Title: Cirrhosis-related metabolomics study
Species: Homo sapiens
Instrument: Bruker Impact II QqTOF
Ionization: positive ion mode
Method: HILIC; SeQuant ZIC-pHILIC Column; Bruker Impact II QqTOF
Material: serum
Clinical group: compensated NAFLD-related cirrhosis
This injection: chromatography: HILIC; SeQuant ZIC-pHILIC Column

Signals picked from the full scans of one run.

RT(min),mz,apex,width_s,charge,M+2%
11.04,281.152,7.1e2,9,-,-
11.05,367.157,8.9e2,5,-,-
11.05,180.092,8.4e2,30,-,-
11.06,733.340,6.7e2,7,-,-
11.06,312.119,7.0e2,12,-,-
11.06,264.114,4.3e2,5,-,-
11.10,98.980,2.4e3,23,-,-
11.10,460.113,8.7e2,8,-,-
11.12,116.991,7.1e2,29,-,-
11.13,159.002,9.3e2,27,-,-
11.16,344.141,1.4e3,47,-,-
11.16,133.066,2.4e3,8,-,-
11.16,472.691,1.6e3,8,-,-
11.16,733.838,5.7e2,10,-,-
11.17,966.348,7.8e2,7,-,-
11.17,86.101,4.6e2,7,-,-
11.18,175.034,1.3e3,24,-,-
11.18,944.368,9.3e2,11,1,-
11.18,367.157,8.6e2,7,-,-
11.18,83.026,4.4e2,4,-,-
11.19,76.043,9.4e2,9,-,-
11.19,120.071,5.6e2,10,-,-
11.20,157.023,1.6e3,23,-,-
11.20,262.136,8.9e2,18,-,-
11.22,473.197,6.8e2,11,-,-
11.23,217.044,8.8e2,23,-,-
11.25,140.007,4.6e2,7,-,-
11.28,282.125,1.0e3,26,-,-
11.30,169.064,4.0e2,4,-,-
11.31,119.094,5.4e2,4,-,-
11.31,733.340,8.8e2,34,-,-
11.34,124.092,4.4e2,5,-,-
11.34,315.239,3.6e2,3,-,-
11.35,81.035,6.1e2,3,-,-
11.39,201.067,5.3e2,5,-,-
11.40,204.130,4.8e2,7,-,-
11.41,217.045,6.7e2,5,-,-
11.42,134.050,5.6e2,11,-,-
11.44,268.109,5.6e2,14,-,-
11.45,212.102,6.5e2,16,-,-
11.46,220.088,7.8e2,33,-,-
11.47,169.065,6.0e2,4,-,-
11.47,733.844,4.8e2,5,-,-
11.48,124.092,7.6e2,8,-,-
11.53,86.101,5.1e2,5,-,-
11.54,733.841,5.9e2,19,-,-
11.54,319.230,5.5e2,7,-,-
11.56,331.119,5.0e2,5,-,-
11.57,201.990,5.7e2,8,-,-
11.57,157.085,5.1e2,7,-,-
11.61,124.091,6.5e2,13,-,-
11.66,203.081,4.2e2,7,-,-
11.67,328.145,4.7e2,7,-,-
11.68,175.034,6.4e2,11,-,-
11.69,344.145,7.5e2,4,-,-
11.70,367.158,6.5e2,9,-,-
11.71,276.161,6.0e2,8,-,-
11.73,212.102,5.1e2,6,-,-
11.73,119.094,4.8e2,4,-,-
11.74,217.046,4.2e2,5,-,-
11.77,294.162,6.3e2,7,-,-
11.80,163.065,4.4e2,8,-,-
11.84,733.335,8.7e2,5,-,-
11.84,217.045,5.3e2,3,-,-
11.84,130.114,7.2e2,6,-,-
11.84,116.991,4.2e2,3,-,-
11.85,177.013,5.1e2,3,-,-
11.88,344.142,8.3e2,15,-,-
11.88,733.345,7.7e2,13,-,-
11.88,200.045,5.0e2,6,-,-
11.89,311.209,5.1e2,13,-,-
11.96,180.093,5.8e2,19,-,-
11.99,148.066,4.6e2,7,-,-
12.00,243.034,1.1e3,13,-,-
12.04,116.075,7.9e2,32,-,-
12.04,733.344,6.0e2,7,-,-
12.06,503.042,6.4e2,6,-,-
12.06,151.990,6.2e2,10,-,-
12.06,157.086,2.3e3,19,-,-
12.06,263.020,2.3e3,13,-,-
12.06,203.083,5.7e2,13,-,-
12.09,282.127,4.8e2,8,-,-
12.12,130.114,6.7e2,8,-,-
12.13,124.092,4.9e2,5,-,-
12.18,733.340,7.0e2,32,-,-
12.21,298.059,1.4e3,13,-,-
12.22,132.106,5.3e2,5,-,-
12.22,159.056,6.2e2,16,-,-
12.22,124.092,4.9e2,7,-,-
12.24,203.059,7.7e2,13,-,-
12.27,73.068,3.7e2,7,-,-
12.32,141.045,5.5e2,8,-,-
12.33,311.207,5.9e2,16,-,-
12.35,212.102,5.3e2,7,-,-
12.36,309.134,6.6e2,9,-,-
12.40,282.125,4.4e2,9,-,-
12.44,102.132,4.2e2,10,-,-
12.45,125.076,7.7e2,21,-,-
12.47,200.046,9.4e2,27,-,-
12.47,119.094,5.6e2,6,-,-
12.50,81.035,4.7e2,17,-,-
12.53,178.065,2.6e3,28,-,-
12.56,733.340,7.4e2,7,2,-
12.56,203.059,5.4e2,12,-,-
12.58,175.034,6.7e2,6,-,-
12.58,83.025,1.2e3,20,-,-
12.63,106.091,6.8e2,14,-,-
12.65,102.132,4.8e2,4,-,-
12.67,162.118,5.4e2,13,-,-
12.68,141.044,5.6e2,4,-,-
12.69,733.336,6.0e2,13,-,-
12.70,132.107,6.9e2,41,-,-
12.71,147.082,1.8e3,7,-,-
12.71,280.146,6.4e2,17,-,-
12.72,309.137,2.5e3,11,-,-
12.74,120.962,6.7e2,10,-,-
12.77,329.219,5.8e2,9,-,-
12.77,827.959,5.6e2,7,-,-
12.80,248.028,1.8e3,9,-,-
12.80,311.206,1.7e3,16,1,-
12.80,231.002,1.3e3,7,-,-
12.80,823.005,1.3e3,7,-,-
12.80,478.016,1.1e3,9,-,-
12.80,313.222,1.1e3,6,-,-
12.80,708.007,1.0e3,8,-,-
12.80,135.029,8.3e2,9,-,-
12.80,650.510,7.1e2,6,-,-
12.80,482.972,4.8e2,10,-,-
12.82,593.014,1.3e3,7,-,-
12.82,116.006,9.6e2,10,-,-
12.82,535.513,7.3e2,7,-,-
12.86,314.230,9.8e2,11,-,-
12.86,125.076,6.3e2,23,-,-
12.87,597.966,7.0e2,10,-,-
12.87,137.989,1.7e3,13,-,-
12.87,295.176,1.3e3,10,-,-
12.87,316.242,9.2e2,14,-,-
12.90,148.066,5.1e2,7,-,-
12.91,228.202,5.1e2,39,-,-
12.92,294.161,6.8e2,4,-,-
12.96,116.076,6.2e2,19,-,-
13.01,733.342,5.1e2,9,-,-
13.03,102.133,4.2e2,4,-,-
13.17,733.344,7.4e2,20,-,-
13.18,108.060,1.3e3,18,-,-
13.24,102.132,4.7e2,8,-,-
13.28,733.842,6.0e2,3,-,-
13.30,162.118,4.4e2,4,-,-
13.36,81.035,6.9e2,20,-,-
13.37,241.039,6.8e2,4,-,-
13.41,200.047,1.1e3,45,-,-
13.42,733.842,5.0e2,10,-,-
13.44,228.204,5.5e2,4,-,-
13.44,159.056,4.8e2,7,-,-
13.47,159.002,6.0e2,10,-,-
13.47,175.033,5.8e2,7,-,-
13.47,119.095,5.5e2,7,-,-
13.47,116.075,4.1e2,7,-,-
13.50,132.107,7.8e2,4,-,-
13.53,125.076,7.4e2,12,-,-
13.53,311.207,6.4e2,9,-,-
13.58,203.058,5.1e2,5,-,-
13.63,733.335,6.3e2,4,-,-
13.66,102.132,5.2e2,9,-,-
13.68,130.114,4.1e2,8,-,-
13.71,159.056,5.3e2,9,-,-
13.73,81.035,5.2e2,11,-,-
13.75,102.132,6.3e2,7,-,-
13.75,247.216,5.1e2,2,-,-
13.83,82.030,4.3e2,6,-,-
13.84,119.095,5.9e2,8,-,-
13.89,228.202,5.2e2,5,-,-
13.90,247.216,5.3e2,4,-,-
13.91,311.205,4.9e2,6,-,-
13.92,733.348,4.2e2,5,-,-
13.97,125.076,7.5e2,14,-,-
13.98,81.035,7.8e2,5,-,-
13.98,264.226,6.1e2,6,-,-
13.98,116.992,4.8e2,4,-,-
13.98,132.107,5.9e2,17,-,-
14.00,203.058,7.0e2,8,-,-
14.00,175.034,4.9e2,5,-,-
14.03,200.047,8.8e2,34,-,-
14.07,311.206,6.8e2,8,-,-
14.10,159.056,5.8e2,3,-,-
14.14,175.035,4.4e2,2,-,-
14.15,264.224,6.2e2,6,-,-
14.16,733.341,5.9e2,16,-,-
14.20,119.094,5.7e2,6,-,-
14.21,175.033,5.3e2,9,-,-
14.21,132.107,4.4e2,5,-,-
14.27,311.207,6.6e2,13,-,-
14.27,228.202,5.1e2,6,-,-
14.30,315.241,4.0e2,8,-,-
14.31,224.119,1.2e3,27,-,-
14.39,315.238,4.8e2,8,-,-
14.40,203.060,5.2e2,5,-,-
14.40,125.076,5.1e2,7,-,-
14.49,204.159,9.1e2,19,-,-
14.49,311.208,6.3e2,18,-,-
14.49,228.203,5.3e2,9,-,-
14.49,203.059,5.1e2,5,-,-
14.53,155.980,5.5e2,5,-,-
14.56,130.091,5.6e2,6,-,-
14.58,116.075,4.8e2,3,-,-
14.59,200.046,5.5e2,10,-,-
14.59,132.108,4.7e2,4,-,-
14.64,125.076,5.6e2,11,-,-
14.71,147.118,5.9e2,13,-,-
14.75,159.056,4.8e2,9,-,-
14.78,170.098,4.2e2,6,-,-
14.80,130.092,5.4e2,14,-,-
14.83,315.238,6.9e2,22,-,-
14.83,228.202,4.7e2,3,-,-
14.84,81.035,4.7e2,2,-,-
14.84,116.075,6.9e2,8,-,-
14.86,157.086,6.3e2,20,-,-
14.88,264.224,5.5e2,10,-,-
14.89,132.107,5.0e2,6,-,-
14.89,119.096,4.4e2,7,-,-
14.94,146.087,6.0e2,11,-,-
14.94,125.076,5.3e2,8,-,-
14.97,157.023,8.0e2,38,-,-
14.97,311.207,7.1e2,21,-,-
14.97,434.077,5.4e2,4,-,-
14.97,157.086,6.6e2,3,-,-
14.99,128.076,3.8e2,2,-,-
14.99,81.035,7.4e2,7,-,-
15.00,116.075,5.1e2,7,-,-
15.02,315.238,6.8e2,16,-,-
15.02,102.132,4.9e2,3,-,-
15.02,173.991,4.0e2,1,-,-
15.03,132.108,4.0e2,5,-,-
15.04,119.094,4.3e2,2,-,-
15.06,228.201,4.7e2,4,-,-
15.06,175.033,5.5e2,2,-,-
15.08,177.013,5.2e2,3,-,-
15.09,157.086,5.3e2,3,-,-
15.11,434.079,8.4e2,31,-,-
15.12,147.118,7.6e2,12,-,-
15.15,116.076,6.2e2,8,-,-
15.16,159.002,6.1e2,6,-,-
15.21,264.223,7.2e2,40,-,-
15.24,81.035,4.6e2,5,-,-
15.29,183.116,9.8e2,18,-,-
15.31,162.137,1.7e3,17,-,-
15.32,178.064,5.8e2,5,-,-
15.33,130.091,2.1e3,18,-,-
15.33,733.341,4.1e2,10,-,-
15.35,311.207,6.8e2,34,-,-
15.36,116.075,4.4e2,9,-,-
15.40,159.002,4.3e2,6,-,-
15.42,132.107,7.0e2,10,-,-
15.44,315.238,5.9e2,9,-,-
15.46,191.144,6.8e2,13,-,-
15.46,191.147,9.2e2,15,-,-
15.46,228.203,6.8e2,3,-,-
15.46,81.035,5.4e2,7,-,-
15.52,159.002,5.7e2,3,-,-
15.55,217.045,3.8e2,4,-,-
15.59,173.992,5.2e2,5,-,-
15.61,175.125,5.5e2,12,-,-
15.63,133.102,7.3e2,8,-,-
15.64,157.022,7.7e2,57,-,-
15.69,175.034,7.2e2,15,-,-
15.69,132.107,5.0e2,13,-,-
15.74,331.154,1.2e3,22,-,-
15.74,189.141,7.8e2,16,-,-
15.74,116.075,7.7e2,16,-,-
15.83,73.068,4.2e2,3,-,-
15.85,228.202,4.9e2,7,-,-
15.86,264.223,8.4e2,10,-,-
15.86,310.174,7.8e2,6,-,-
15.93,315.239,7.4e2,13,-,-
16.00,191.085,3.9e2,6,-,-
16.00,110.076,6.2e2,6,-,-
16.04,189.141,7.0e2,8,-,-
16.09,161.135,1.6e3,16,-,-
16.12,294.228,1.1e3,18,-,-
16.13,102.096,8.7e2,14,-,-
16.15,101.112,1.4e3,10,-,-
16.18,315.207,1.2e3,18,-,-
16.18,170.102,8.8e2,27,-,-
16.18,477.277,7.4e2,21,-,-
16.18,623.387,5.9e2,7,-,-
16.18,119.094,7.2e2,18,-,-
16.21,114.071,2.2e3,106,-,-
16.21,191.084,5.9e2,11,-,-
16.30,110.076,6.3e2,20,-,-
16.33,315.239,5.7e2,8,-,-
16.35,173.991,6.6e2,21,-,-
16.35,337.179,2.5e3,14,-,-
16.35,155.980,1.0e3,37,-,-
16.39,119.094,4.7e2,3,-,-
16.40,191.082,4.9e2,6,-,-
16.42,550.915,7.5e2,14,-,-
16.43,733.343,3.8e2,4,-,-
16.46,279.209,8.9e2,20,-,-
16.53,228.203,5.7e2,6,-,-
16.60,265.194,2.4e3,17,-,-
16.60,70.069,2.4e3,18,-,-
16.66,155.085,2.4e3,20,-,-
16.68,125.076,5.0e2,5,-,-
16.69,131.087,4.1e2,7,-,-
16.72,140.073,3.8e2,7,-,-
16.74,132.108,4.7e2,6,-,-
16.77,274.194,1.2e3,18,-,-
16.78,157.023,7.0e2,29,-,-
16.78,311.208,5.2e2,14,-,-
16.80,119.094,4.7e2,6,-,-
16.80,116.991,4.1e2,5,-,-
16.81,175.034,5.8e2,16,-,-
16.85,131.087,4.5e2,3,-,-
16.86,277.019,5.0e2,11,-,-
16.87,315.239,5.1e2,8,-,-
16.93,311.204,7.9e2,4,-,-
16.93,73.069,6.2e2,3,-,-
16.96,83.026,2.5e3,29,-,-
17.00,371.220,2.3e3,9,-,-
17.00,158.098,7.2e2,6,-,-
17.02,349.237,1.2e3,7,-,-
17.02,82.030,1.2e3,7,-,-
17.03,292.204,1.4e3,11,-,-
17.03,393.202,5.1e2,7,-,-
17.06,130.102,1.9e3,12,-,-
17.06,140.074,1.2e3,15,-,-
17.11,173.990,5.9e2,72,-,-
17.16,179.096,2.0e3,20,-,-
17.16,240.973,1.8e3,18,-,-
17.21,822.006,2.0e3,18,-,-
17.21,740.004,1.9e3,12,-,-
17.21,979.006,1.4e3,24,-,-
17.21,591.006,6.9e2,48,-,-
17.21,624.508,6.7e2,33,-,-
17.26,863.008,1.7e3,12,-,-
17.26,706.511,1.5e3,51,-,-
17.26,465.100,1.4e3,24,-,-
17.26,547.104,1.3e3,18,-,-
17.26,665.507,1.3e3,48,-,-
17.26,301.094,1.3e3,18,-,-
17.26,629.106,1.2e3,18,-,-
17.26,945.015,8.2e2,51,-,-
17.26,421.000,7.2e2,56,-,-
17.31,747.512,1.6e3,51,-,-
17.31,256.995,6.3e2,45,-,-
17.36,878.527,9.0e2,45,-,-
17.36,490.970,7.1e2,30,-,-
17.36,163.040,6.3e2,45,-,-
17.36,337.998,5.3e2,30,-,-
17.36,938.362,3.8e2,30,-,-
17.41,755.018,2.2e3,21,-,-
17.41,952.523,1.5e3,45,-,-
17.41,796.524,9.7e2,51,-,-
17.41,888.356,8.4e2,42,3,-
17.41,861.018,8.4e2,48,-,-
17.41,707.999,6.7e2,42,-,-
17.41,998.028,6.1e2,30,-,-
17.41,556.520,5.9e2,36,-,-
17.41,995.031,5.7e2,36,-,-
17.41,190.009,4.1e2,36,-,-
17.46,865.699,1.6e3,33,-,-
17.46,667.004,1.2e3,48,-,-
17.46,871.022,1.2e3,45,-,-
17.46,838.695,1.1e3,30,-,-
17.46,82.038,8.1e2,48,-,-
17.46,790.004,6.8e2,42,-,-
17.46,833.688,6.0e2,30,-,-
17.46,611.036,4.6e2,24,-,-
17.46,921.364,4.5e2,18,-,-
17.52,590.012,2.1e3,51,2,-
17.52,870.368,2.1e3,27,-,-
17.52,975.034,1.9e3,36,-,-
17.52,948.035,1.6e3,33,-,-
17.52,831.017,1.3e3,45,-,-
17.52,228.990,7.9e2,56,-,-
17.52,433.168,7.2e2,27,-,-
17.52,888.695,6.5e2,39,-,-
17.52,597.201,5.9e2,21,-,-
17.52,839.028,5.4e2,27,-,-
17.52,549.011,5.3e2,39,-,-
17.52,998.360,4.7e2,15,-,-
17.57,952.369,2.3e3,27,-,-
17.57,556.018,2.2e3,36,-,-
17.57,897.699,1.9e3,30,3,-
17.57,952.704,1.6e3,30,3,-
17.57,979.705,1.6e3,27,3,-
17.57,865.692,1.6e3,27,-,-
17.57,893.364,1.5e3,36,-,-
17.57,518.021,1.5e3,33,-,-
17.57,925.372,1.5e3,27,-,-
17.57,1002.368,1.5e3,33,3,-
17.57,870.704,1.4e3,30,-,-
17.57,205.012,1.3e3,45,-,-
17.57,975.368,1.3e3,36,-,-
17.57,843.367,1.3e3,24,-,-
17.57,815.697,1.1e3,30,3,-
17.57,925.706,9.2e2,30,-,-
17.57,997.692,8.5e2,36,-,-
17.57,975.705,8.4e2,24,-,-
17.57,529.033,7.9e2,39,-,-
